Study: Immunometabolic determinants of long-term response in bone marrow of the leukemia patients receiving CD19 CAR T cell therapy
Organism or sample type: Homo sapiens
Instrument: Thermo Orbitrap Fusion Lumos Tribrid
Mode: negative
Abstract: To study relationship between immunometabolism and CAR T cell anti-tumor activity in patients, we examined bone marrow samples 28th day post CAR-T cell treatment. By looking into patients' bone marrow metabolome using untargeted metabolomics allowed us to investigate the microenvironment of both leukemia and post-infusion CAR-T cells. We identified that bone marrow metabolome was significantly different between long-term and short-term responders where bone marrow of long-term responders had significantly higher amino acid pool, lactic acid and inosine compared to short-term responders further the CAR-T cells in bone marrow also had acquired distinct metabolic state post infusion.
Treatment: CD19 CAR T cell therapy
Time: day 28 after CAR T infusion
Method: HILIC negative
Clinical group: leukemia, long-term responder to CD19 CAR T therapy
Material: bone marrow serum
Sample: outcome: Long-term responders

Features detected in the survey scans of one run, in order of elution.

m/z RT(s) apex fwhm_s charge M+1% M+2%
475.147 509 7.1e4 3 - - -
161.009 510 2.3e5 3 - - -
203.020 510 2.7e5 7 - - -
649.217 510 1.7e5 4 1 27 -
371.072 510 1.6e5 3 1 14 31
162.015 510 1.6e5 3 - - -
265.021 510 8.9e4 6 - - -
74.036 510 7.9e4 3 - - -
319.027 511 1.2e6 3 1 10 8
395.116 511 3.9e5 3 1 11 -
230.039 511 1.9e5 5 - - -
309.068 511 1.8e5 2 - - -
205.017 511 8.3e4 7 - - -
167.044 511 8.0e4 3 - - -
293.114 511 5.1e5 3 1 14 -
188.104 511 1.2e5 3 - - -
397.004 511 1.1e5 3 - - -
159.078 511 9.8e4 3 - - -
378.994 511 8.3e4 3 - - -
440.138 512 3.8e5 3 1 15 -
354.090 512 2.6e5 4 - - -
279.099 512 1.0e5 3 - - -
105.039 512 5.8e5 3 - - -
399.111 512 4.6e5 3 1 12 -
272.995 512 3.2e5 4 - - -
487.179 512 3.1e5 3 1 19 -
167.021 512 7.7e4 24 - - -
446.152 513 1.0e6 3 1 15 4
358.085 513 4.4e5 3 1 8 -
313.063 513 2.1e5 4 - - -
182.013 513 2.0e5 4 - - -
279.000 513 1.9e5 4 1 17 -
440.088 513 1.2e5 3 - - -
526.136 513 1.2e5 3 - - -
485.109 513 1.1e5 2 - - -
481.114 513 1.0e5 3 - - -
355.978 513 2.6e5 4 1 16 11
189.013 513 2.1e5 4 - - -
337.967 513 1.9e5 3 - - -
279.997 513 1.6e5 4 - - -
161.994 513 1.4e5 4 - - -
320.048 513 1.2e5 4 - - -
395.066 513 7.6e4 3 - - -
186.038 514 9.5e5 4 1 6 -
268.041 514 1.4e5 4 - - -
148.061 514 1.7e5 3 - - -
216.049 514 9.5e4 3 - - -
288.909 514 9.0e4 3 - - -
350.045 514 8.9e4 3 - - -
258.071 515 9.8e5 4 1 7 -
340.074 515 7.5e4 4 - - -
299.097 516 8.3e5 4 1 10 -
284.099 516 4.7e5 4 1 12 -
381.101 516 8.9e4 4 - - -
189.005 517 1.1e5 5 - - -
453.133 517 1.0e5 3 - - -
369.083 517 8.6e4 2 - - -
111.020 517 7.4e4 5 - - -
213.049 517 1.3e6 4 1 7 -
114.020 517 8.5e5 4 1 4 -
174.041 517 7.3e5 3 1 5 -
311.110 517 7.2e5 3 1 11 -
161.046 517 6.3e5 5 1 6 -
305.012 517 5.6e5 5 1 9 9
95.025 517 2.5e5 4 - - -
439.117 517 2.5e5 3 - - -
367.085 517 2.3e5 3 - - -
295.052 517 2.1e5 4 - - -
269.088 517 1.8e5 3 - - -
242.052 517 1.2e5 4 - - -
293.049 517 1.2e5 3 - - -
325.125 517 1.1e5 4 - - -
277.086 517 1.1e5 2 - - -
132.043 517 1.0e5 3 - - -
246.987 517 8.2e4 4 - - -
99.009 517 7.8e4 10 - - -
300.006 517 7.4e4 4 - - -
473.163 518 5.7e5 3 1 19 -
382.989 518 1.1e5 5 1 21 -
216.024 518 8.7e4 5 - - -
377.056 518 7.8e4 5 - - -
377.086 518 3.8e5 3 1 17 34
308.099 518 3.0e5 4 1 12 -
188.056 518 2.2e5 3 - - -
221.067 518 2.1e5 4 - - -
341.109 518 1.4e5 3 - - -
404.105 518 1.3e5 3 - - -
344.015 518 7.6e4 3 - - -
259.013 519 1.1e5 3 - - -
189.979 519 8.8e4 3 - - -
167.997 519 5.5e5 3 - - -
175.072 519 2.2e5 3 - - -
227.104 519 9.8e4 18 - - -
516.205 519 9.0e4 3 - - -
368.085 519 7.4e4 3 - - -
328.124 520 8.0e5 4 1 11 -
411.127 520 2.0e5 3 - - -
301.113 520 1.5e5 4 - - -
410.127 520 1.0e5 3 - - -
296.052 520 9.2e4 2 - - -
